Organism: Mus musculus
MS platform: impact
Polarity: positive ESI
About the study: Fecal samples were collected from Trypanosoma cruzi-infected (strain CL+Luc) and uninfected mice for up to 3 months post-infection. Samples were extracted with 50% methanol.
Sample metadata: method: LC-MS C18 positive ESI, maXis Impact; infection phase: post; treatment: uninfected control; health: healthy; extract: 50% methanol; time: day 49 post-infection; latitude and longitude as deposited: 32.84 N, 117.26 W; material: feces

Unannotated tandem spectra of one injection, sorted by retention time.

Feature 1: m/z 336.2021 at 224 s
MZ: 70.0728 86.1007 103.0588 110.0756 116.0757 120.0853 121.0893 124.0816 130.0699 133.1042 136.0824 143.1216 147.1184 149.1012 164.0741 166.0915 177.1043 178.1389 190.0427 194.0885 196.0959 208.0581 228.1037 244.1012 245.1230 251.1078 251.1566 257.1046
relative abundance: 7 55 7 20 16 100 11 10 7 8 10 58 11 6 7 17 13 6 6 6 7 11 10 7 7 7 6 8

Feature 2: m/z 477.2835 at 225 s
MZ: 86.1016 101.0760 116.0753 120.0852 121.0888 142.1271 143.1225 187.1480 188.1510 215.1426 216.1458 263.1425 264.1450 354.2303 362.2096
relative abundance: 7 3 28 41 4 4 3 100 11 28 4 30 5 3 2

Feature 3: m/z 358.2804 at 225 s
MZ: 84.0861 86.1020 87.1040 105.0730 110.0754 114.0945 116.0768 120.0860 129.0716 129.1070 131.0789 132.0851 132.1062 136.0811 137.0662 147.1175 151.1160 156.0807 159.0977 166.0610 170.0677 187.1489 199.1850 223.1542 245.1159 245.1900 289.1656 356.2172
relative abundance: 3 100 6 3 8 3 3 12 3 4 3 3 4 4 3 3 3 5 6 3 3 3 43 3 3 14 19 4

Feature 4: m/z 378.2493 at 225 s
MZ: 70.0709 72.0863 86.1017 87.1043 104.0568 110.0762 116.0752 120.0856 121.0868 136.0795 159.0936 166.0901 172.1193 175.1229 176.1114 183.1540 185.1688 187.1484 188.0737 217.1372 221.1301 229.1579 233.1536 263.1427 264.1471 265.1554 304.1480 376.1677
relative abundance: 22 7 55 7 5 6 9 100 10 7 5 11 7 6 18 7 34 12 5 19 8 14 7 34 8 10 8 7

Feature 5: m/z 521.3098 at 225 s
MZ: 86.1022 100.0810 116.0754 118.0909 119.0937 120.0855 128.0754 136.0807 159.0956 159.1172 173.1319 183.1530 201.1271 211.1474 212.1510 229.1585 231.1735 232.1777 233.1720 239.1424 257.1531 259.1693 260.1747 261.1651 263.1427 264.1453 386.2113 406.2366
relative abundance: 19 14 73 100 5 68 6 9 6 5 5 8 6 86 10 37 98 14 7 38 19 45 6 5 76 13 7 15

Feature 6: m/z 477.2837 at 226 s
MZ: 86.1020 101.0760 116.0751 120.0854 121.0883 142.1272 143.1230 187.1480 188.1512 215.1426 216.1459 263.1423 264.1456
relative abundance: 6 4 32 42 4 5 3 100 12 28 4 28 6

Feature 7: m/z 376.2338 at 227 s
MZ: 70.0718 72.0864 86.1007 104.0573 110.0740 116.0755 120.0855 121.0874 130.0708 137.0295 137.0642 149.0633 166.0908 169.1376 172.1194 183.1532 185.1700 188.0734 195.0681 217.1391 219.1528 229.1578 233.1681 245.1334 263.1422 264.1452 279.1746 303.1444
relative abundance: 24 7 26 8 4 4 100 7 4 4 4 6 8 5 14 8 9 7 5 24 11 14 5 4 58 7 8 20

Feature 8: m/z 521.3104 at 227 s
MZ: 86.1018 98.0655 100.0800 116.0752 118.0909 119.0951 120.0857 136.0802 159.0948 183.1528 201.1287 211.1477 212.1529 213.1628 229.1582 231.1733 232.1774 233.1708 239.1428 241.1545 257.1530 259.1686 260.1724 261.1642 263.1421 264.1467 386.2111 406.2360
relative abundance: 20 5 14 62 100 5 66 12 6 7 5 77 9 5 28 86 11 7 35 8 18 35 6 5 69 12 7 14

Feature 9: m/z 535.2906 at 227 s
MZ: 86.0651 86.1015 112.0806 116.0752 117.0784 120.0853 121.0878 130.0909 132.0700 133.0728 136.0800 159.0851 201.1294 225.1629 226.1668 227.1425 243.1734 245.1527 246.1565 253.1580 263.1425 264.1465 271.1685 273.1474 274.1516 400.2272 420.2153 533.2606
relative abundance: 3 16 9 45 3 46 4 11 53 4 4 3 3 41 6 5 13 100 16 23 64 12 5 36 5 3 3 10

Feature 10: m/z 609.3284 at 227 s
MZ: 86.1022 116.0750 120.0855 136.0795 170.0622 170.0847 187.1472 188.0959 204.0901 206.1055 207.1102 215.1441 221.1326 229.1604 249.1283 263.1422 264.1458 265.1570 266.1609 283.1679 293.1527 301.1777 311.1641 319.1892 329.1740 347.1835 397.2465 440.2196
relative abundance: 25 40 45 13 12 15 15 22 13 100 13 18 20 11 19 90 15 70 12 40 41 34 21 61 20 30 18 19

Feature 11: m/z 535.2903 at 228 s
MZ: 70.0709 86.0659 86.1019 112.0806 116.0750 120.0854 121.0879 130.0907 132.0698 136.0801 159.0828 173.1325 201.1279 225.1631 226.1660 227.1431 243.1740 245.1533 246.1557 253.1583 254.1608 263.1421 264.1446 271.1671 273.1479 274.1525 279.1370 533.2625
relative abundance: 4 6 19 12 51 50 5 14 64 4 4 3 3 40 6 5 14 100 17 24 3 65 11 5 35 5 4 11

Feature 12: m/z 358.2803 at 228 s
MZ: 72.0855 86.1017 87.1051 93.0745 103.0605 110.0769 120.0847 129.1079 130.0712 130.0913 132.1060 133.1058 146.0642 147.1224 196.1007 199.1841 200.1853 227.1793 245.1891 246.1912 267.0790 289.1631 295.0794
relative abundance: 2 100 5 2 3 4 8 2 4 3 4 3 3 5 4 36 3 6 17 2 2 3 2

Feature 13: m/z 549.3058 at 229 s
MZ: 86.1021 100.0805 116.0752 120.0852 121.0888 126.0957 144.1065 146.0856 147.0887 156.0716 213.1632 215.1423 233.1691 239.1787 240.1815 241.1575 257.1903 259.1684 260.1716 263.1427 264.1453 267.1741 269.1539 285.1832 287.1632 288.1663 414.2413 434.2322
relative abundance: 7 13 33 25 2 4 6 100 6 3 4 3 3 35 5 5 5 69 11 55 8 13 2 3 38 6 4 5

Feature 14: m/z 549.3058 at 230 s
MZ: 86.1017 100.0807 116.0753 117.0792 120.0854 121.0896 126.0956 144.1066 146.0854 147.0886 156.0704 159.0961 213.1633 233.1700 239.1787 240.1824 241.1586 257.1894 259.1688 260.1714 263.1425 264.1461 267.1733 269.1526 287.1638 288.1667 414.2412 434.2310
relative abundance: 7 14 33 2 26 3 3 6 100 7 2 2 3 2 29 4 5 3 64 11 46 9 11 3 34 6 4 6

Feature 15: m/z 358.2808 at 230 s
MZ: 70.0700 84.0870 86.1019 87.1053 105.0740 110.0764 120.0837 130.0687 130.0915 132.1082 133.1064 159.0946 197.1048 199.1844 200.1867 204.0682 205.0699 227.1810 245.1895
relative abundance: 2 4 100 5 4 7 4 2 4 6 2 2 3 42 5 7 2 5 12

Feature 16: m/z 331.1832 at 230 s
MZ: 86.1024 110.0759 120.0857 130.0932 146.0637 259.1550 260.1577 269.1978
relative abundance: 2 3 5 2 3 100 13 2

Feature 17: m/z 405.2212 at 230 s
MZ: 86.1012 107.0540 110.0760 116.0750 120.0840 129.1079 130.0690 130.0904 132.0850 136.0789 143.1240 146.0657 156.0824 159.0949 160.0996 169.1385 170.0642 173.0627 173.1324 187.0886 188.0759 197.1309 202.0881 333.1912 334.1949 347.2046 402.2647 403.2760
relative abundance: 10 4 3 2 8 3 7 3 8 6 2 3 6 15 2 3 5 2 6 3 5 3 7 100 15 3 13 6

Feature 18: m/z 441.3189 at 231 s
MZ: 70.0715 72.0873 86.1019 107.0534 110.0759 120.0856 136.0807 137.0642 138.0666 157.1115 169.1375 171.1522 173.1335 183.1532 185.1694 197.1313 201.0570 206.1208 211.1470 213.1623 229.1586 249.1637 265.0889 288.1268 291.0691 323.0953 422.1616 439.1995
relative abundance: 19 10 34 11 12 51 36 44 10 11 30 11 11 100 40 18 11 34 36 15 30 12 28 11 11 11 26 27

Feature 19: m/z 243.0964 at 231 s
MZ: 103.0591 118.0694 130.0692 145.0803 157.0689 170.0754 171.0800 172.0906 173.0929 190.1021 197.0867 198.0699 199.0734 199.1012 200.0861 216.0802 217.0820
relative abundance: 5 4 10 18 6 22 3 100 8 5 3 76 8 2 12 65 5

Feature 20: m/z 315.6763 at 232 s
MZ: 70.0699 84.0852 86.1010 112.0528 114.0726 116.0759 117.0768 120.0848 140.0754 143.0881 159.0953 161.0636 164.0808 166.1013 210.0931 212.1086 225.1383 227.0641 227.1167 228.1219 229.1317 245.0725 251.1837 255.1168 263.0838 269.1551 272.1358 313.1635
relative abundance: 27 12 17 10 16 100 12 72 27 13 15 15 11 39 11 11 23 20 57 11 35 28 12 14 19 10 20 12

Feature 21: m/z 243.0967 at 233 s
MZ: 103.0584 118.0700 130.0697 145.0810 157.0695 170.0754 171.0772 172.0910 173.0942 182.0773 190.0995 197.0843 198.0697 199.0715 200.0860 216.0804 217.0819
relative abundance: 6 7 10 20 7 29 3 100 6 2 3 3 83 8 15 65 4

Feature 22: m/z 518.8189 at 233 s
MZ: 86.1019 116.0745 118.0902 120.0857 129.1074 136.0810 140.0744 143.1223 147.1173 156.0808 173.1349 183.1534 184.1129 185.0990 189.0900 194.0975 201.1277 211.1476 212.1078 231.1724 233.1680 239.1418 260.1999 261.1626 263.1427 270.1472 284.1638 329.1323
relative abundance: 62 31 26 100 20 17 41 17 41 17 16 18 21 19 16 16 16 50 23 26 26 29 31 19 23 21 19 18

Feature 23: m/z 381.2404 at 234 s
MZ: 72.0858 86.1027 110.0769 119.0911 120.0854 121.0889 124.0805 129.1085 131.0921 133.1059 137.0638 147.1218 157.1048 159.0956 159.1221 171.1230 173.0975 175.1164 180.1053 181.1062 183.1187 219.1498 223.1530 252.1902 267.1791 327.1956 345.2117 379.2208
relative abundance: 9 16 12 10 100 30 11 7 7 9 9 13 15 7 11 9 8 10 32 12 7 8 11 7 7 15 8 7

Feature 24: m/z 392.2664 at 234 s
MZ: 86.1018 87.1057 95.0896 105.0749 107.0888 120.0866 121.1054 123.0877 130.0697 132.0859 133.0842 137.0644 144.0851 145.0871 146.0656 159.0960 160.0987 166.0887 170.0646 171.0673 180.1054 188.0757 199.1848 215.0868 217.1015 241.1615 245.0944 279.1753
relative abundance: 95 7 5 8 6 14 7 6 28 32 5 5 21 7 7 100 16 9 23 5 14 7 42 6 9 5 13 7

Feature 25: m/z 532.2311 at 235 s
MZ: 70.0701 86.1018 110.0763 116.0756 120.0856 130.0910 132.0702 132.1053 136.0806 156.0804 159.0942 171.1165 173.1322 187.1501 200.1432 201.1269 225.1650 243.1389 243.1738 245.1531 246.1544 253.1594 263.1436 264.1454 271.1680 273.1493 529.2055 530.2017
relative abundance: 14 47 27 69 76 60 63 10 12 17 18 13 17 13 11 13 51 13 52 95 10 25 100 11 20 31 14 35

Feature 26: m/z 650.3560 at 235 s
MZ: 86.1013 100.0809 116.0755 120.0854 173.0955 195.1545 203.1058 213.1636 214.1626 229.1233 241.1584 247.1322 248.1361 250.1341 257.1154 261.1609 263.1425 264.1483 274.1445 275.1295 316.1886 342.2064 360.2158 361.2204 370.2010 388.2108 389.2124 535.2762
relative abundance: 7 13 12 11 4 4 6 12 4 10 9 100 14 12 5 5 32 5 15 4 8 15 55 10 10 29 6 12

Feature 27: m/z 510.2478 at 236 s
MZ: 86.1016 110.0742 116.0749 120.0854 132.1090 136.0796 157.9917 169.1007 173.1332 174.0231 180.1064 184.0780 185.1683 188.0387 201.1254 215.1291 229.1238 229.1584 260.0601 273.1711 279.1731 318.1006 331.2127 357.2275 358.2335 376.1413 394.1491 434.1845
relative abundance: 35 17 10 56 12 18 17 15 15 12 28 18 11 34 18 44 13 13 48 50 11 22 47 100 10 36 10 32

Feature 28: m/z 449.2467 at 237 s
MZ: 86.1018 110.0756 116.0750 120.0855 124.0795 130.0708 136.0797 143.1216 144.0852 147.1172 157.1381 159.0943 166.0881 170.0639 171.1161 173.1339 175.0927 180.1064 187.0921 199.1859 200.1481 216.1049 255.1523 272.1804 279.1715 308.1177 377.2160 378.2214
relative abundance: 15 9 7 25 7 11 8 17 7 6 12 24 6 15 9 9 7 28 8 7 7 8 7 9 8 9 100 14

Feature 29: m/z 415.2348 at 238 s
MZ: 70.0711 72.0865 86.1018 107.0538 110.0761 116.0743 120.0853 121.0878 127.0888 137.0639 138.0676 143.1224 149.0636 159.0953 166.0918 171.1186 179.0741 219.1528 220.1371 221.1398 237.1631 238.1677 250.1473 251.1515 267.1743 268.1770 301.1600 413.2530
relative abundance: 3 17 13 31 3 4 24 4 5 84 7 7 13 10 4 4 10 4 100 14 51 6 78 12 50 8 4 15

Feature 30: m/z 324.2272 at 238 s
MZ: 81.0760 86.1022 91.0596 93.0757 95.0546 105.0746 107.0543 107.0900 109.0695 110.0774 117.0740 119.0906 121.0701 121.1051 129.0740 131.0900 132.1053 133.0705 133.1057 134.1076 147.0830 147.1215 149.1005 151.0807 151.1166 157.1059 175.1163 193.1263
relative abundance: 12 45 30 17 8 49 9 17 15 8 8 22 8 10 15 62 26 12 100 7 8 54 46 17 18 12 27 26

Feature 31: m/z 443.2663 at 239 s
MZ: 86.1020 107.0536 108.0559 120.0855 130.1276 131.1280 136.0807 149.0641 159.0940 171.1531 173.1329 185.1677 201.1246 206.1213 207.1251 213.1635 245.1892 277.1948 278.1784 279.1801 295.2048 296.2081
relative abundance: 6 17 2 3 26 2 6 6 2 3 5 5 2 100 17 2 3 10 22 5 32 8

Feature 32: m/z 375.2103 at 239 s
MZ: 86.1014 120.0853 129.1079 263.1428 303.1809 304.1844
relative abundance: 2 11 2 3 100 12

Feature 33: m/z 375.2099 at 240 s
MZ: 120.0851 129.1073 263.1409 303.1806 304.1841 305.1844 317.1942
relative abundance: 9 3 2 100 13 2 2

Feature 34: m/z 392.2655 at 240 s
MZ: 86.1019 87.1044 105.0772 109.1053 119.0875 120.0852 121.1065 130.0706 131.0922 144.0852 147.0850 149.0645 166.0907 180.1029 188.0721 199.1826 200.1856 227.1806 233.1679 243.1759 279.1725 317.1569 318.1627 342.2450 359.2714 360.2582 377.2810 390.1879
relative abundance: 100 7 7 8 9 95 7 7 7 6 8 12 12 7 7 40 7 7 17 6 22 18 9 13 13 9 21 14

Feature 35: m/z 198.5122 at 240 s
MZ: 97.0151 125.0074 163.9956 164.0204 173.0035 176.0068 177.0159 186.9994 191.0314 193.9760
relative abundance: 16 30 54 48 95 37 100 21 31 44

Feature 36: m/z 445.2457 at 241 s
MZ: 72.0869 137.0641 138.0673 179.0742 249.1628 250.1471 251.1508 267.1735 268.1767
relative abundance: 6 64 6 12 2 100 17 73 12

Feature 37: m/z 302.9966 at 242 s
MZ: 124.0812 177.0158 178.0176 179.0109 180.1054 189.9669 190.9720 191.9641 193.9755 194.9794 195.9733 203.0329 207.9786 208.9813 209.9748 225.9885 226.9909 227.9850 235.0029 236.0052 237.0012 243.9982 245.0002 245.9901 262.0060 281.0081 282.0073 283.0021
relative abundance: 7 53 13 9 27 13 6 5 27 15 7 10 47 13 7 63 16 16 79 45 24 100 19 11 7 22 7 9

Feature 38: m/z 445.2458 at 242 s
MZ: 72.0865 137.0641 138.0675 179.0743 250.1471 251.1504 267.1735 268.1770
relative abundance: 7 78 8 15 100 18 67 11

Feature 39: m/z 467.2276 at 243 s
MZ: 84.0867 86.1022 110.0755 111.0804 120.0848 129.1046 156.0807 157.0847 159.0925 160.0981 173.0579 173.1351 187.1499 215.1399 231.0896 235.0035 244.0999 281.0121 304.2094 306.2151 316.1390 330.1596 422.3056 450.2996 452.1915 453.1995 465.2308 465.2850
relative abundance: 3 9 61 6 11 3 100 9 3 3 3 3 5 3 4 4 3 5 3 3 4 3 3 3 11 4 4 3

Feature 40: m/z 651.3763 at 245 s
MZ: 116.0751 212.1317 229.1582 261.1635 264.1266 281.0077 282.1363 311.1780 339.1725 341.1888 342.1917 359.1989 360.2022 369.1833 370.1870 377.2098 387.1942 388.1974 395.2211 405.2046 452.2561 453.2590 482.2666 483.2698 500.2774 518.2877 567.3196 597.3312
relative abundance: 18 17 31 20 70 14 44 50 37 62 15 100 24 47 12 37 68 19 16 29 31 12 35 13 34 14 16 20

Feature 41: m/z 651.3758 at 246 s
MZ: 116.0751 212.1322 229.1587 261.1629 264.1260 281.0078 282.1371 311.1776 339.1733 341.1882 342.1923 359.1985 360.2021 369.1837 377.2084 387.1936 388.1962 395.2197 405.2036 423.2143 452.2566 453.2596 482.2676 500.2781 501.2825 518.2877 567.3199 597.3293
relative abundance: 18 19 31 21 69 18 49 46 38 59 12 100 26 48 42 75 18 20 32 13 34 14 36 33 13 14 16 20

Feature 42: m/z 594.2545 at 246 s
MZ: 126.0267 197.1367 199.1530 208.0679 209.0693 209.1370 225.1666 227.1465 229.1611 235.1507 253.1632 281.0073 317.2299 318.2322 335.2399 336.2441 352.1616 353.2506 354.2533 378.1776 408.2238 460.2536 461.2585 462.2542 478.2646 479.2672 480.2665 496.2759
relative abundance: 16 3 3 23 3 3 3 12 6 3 9 15 11 3 71 21 6 19 6 6 3 61 20 5 100 29 8 4

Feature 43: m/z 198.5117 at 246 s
MZ: 107.0768 154.9942 163.9972 164.0196 173.0036 174.9877 176.9851 177.0159 191.0345 193.9748 194.9955
relative abundance: 23 31 63 60 100 23 47 80 19 43 22

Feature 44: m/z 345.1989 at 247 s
MZ: 273.1706 274.1742
relative abundance: 100 11

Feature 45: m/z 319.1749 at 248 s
MZ: 106.0708 107.0773 120.0843 124.0800 132.0851 134.0644 135.0724 136.0795 138.0959 148.0803 149.0843 150.0933 159.1212 166.0906 167.0937 176.0746 177.0811 194.0851 195.0893 231.1533 235.0003 259.1476 273.1646
relative abundance: 7 3 3 6 4 21 9 4 3 100 10 3 2 61 6 14 2 66 4 3 3 6 3

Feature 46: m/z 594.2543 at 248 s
MZ: 86.1020 126.0266 188.0968 199.1514 208.0682 225.1666 227.1466 229.1618 253.1627 263.1425 281.0074 301.1779 317.2297 335.2396 336.2434 337.2553 352.1593 353.2496 354.2542 378.1744 460.2538 461.2573 462.2684 463.2706 478.2646 479.2659 480.2676 496.2759
relative abundance: 4 20 8 7 27 4 18 8 11 5 16 8 14 85 26 11 8 26 7 4 66 19 25 6 100 30 11 4

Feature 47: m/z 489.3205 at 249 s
MZ: 86.1017 116.0750 120.0855 121.0889 145.0638 199.1852 203.0378 221.0466 229.1574 230.1622 233.1680 234.1710 261.1629 262.1657 263.1420
relative abundance: 28 25 56 7 3 3 3 3 16 3 100 16 45 7 3

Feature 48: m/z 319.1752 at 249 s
MZ: 81.0755 105.0745 106.0707 110.0747 119.0917 120.0852 124.0792 131.0727 131.0890 132.0843 134.0641 135.0716 136.0793 143.0901 145.1065 147.1192 148.0804 149.0862 159.1211 166.0901 167.0957 176.0749 194.0852 195.0860 197.1358 223.1610 253.1979 259.1465
relative abundance: 4 5 6 5 4 5 4 4 3 6 21 6 6 4 6 4 100 14 5 69 5 14 77 5 4 5 5 6

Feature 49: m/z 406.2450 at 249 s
MZ: 84.0862 86.1021 100.0804 101.0768 107.0907 112.1170 113.1150 120.0854 124.1156 126.1320 127.0922 127.1353 141.1441 152.1111 166.0907 169.1376 170.1376 197.1323 213.1634 214.1653 241.1561 271.0986 279.1745 281.0863 305.1886 313.1130 327.1262 355.1187
relative abundance: 4 25 19 6 4 36 4 9 5 15 10 4 6 6 6 66 9 5 100 14 4 4 5 4 8 8 4 9

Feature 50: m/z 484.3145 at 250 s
MZ: 70.0709 86.1017 110.0756 116.0752 120.0855 133.1049 136.0792 137.0626 156.0812 159.0962 159.1202 180.1081 221.0465 229.1618 233.1688 261.1643 338.2617 345.1412 349.1457 420.2871 438.2961 439.2928 463.2741 464.2807 464.3187 466.2960 467.3001 482.2946
relative abundance: 6 38 21 20 71 6 9 5 21 5 7 6 8 17 100 36 5 8 5 11 9 5 8 5 8 15 9 7

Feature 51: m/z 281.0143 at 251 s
MZ: 86.9948 162.0047 176.0078 177.0155 178.0173 181.9766 182.9796 183.9732 189.0155 190.0182 191.0130 193.9765 232.9869 233.9902 235.0027 236.0070 236.9990 260.9823 278.9924
relative abundance: 3 3 4 42 3 43 4 4 86 9 4 22 42 5 100 13 6 13 75
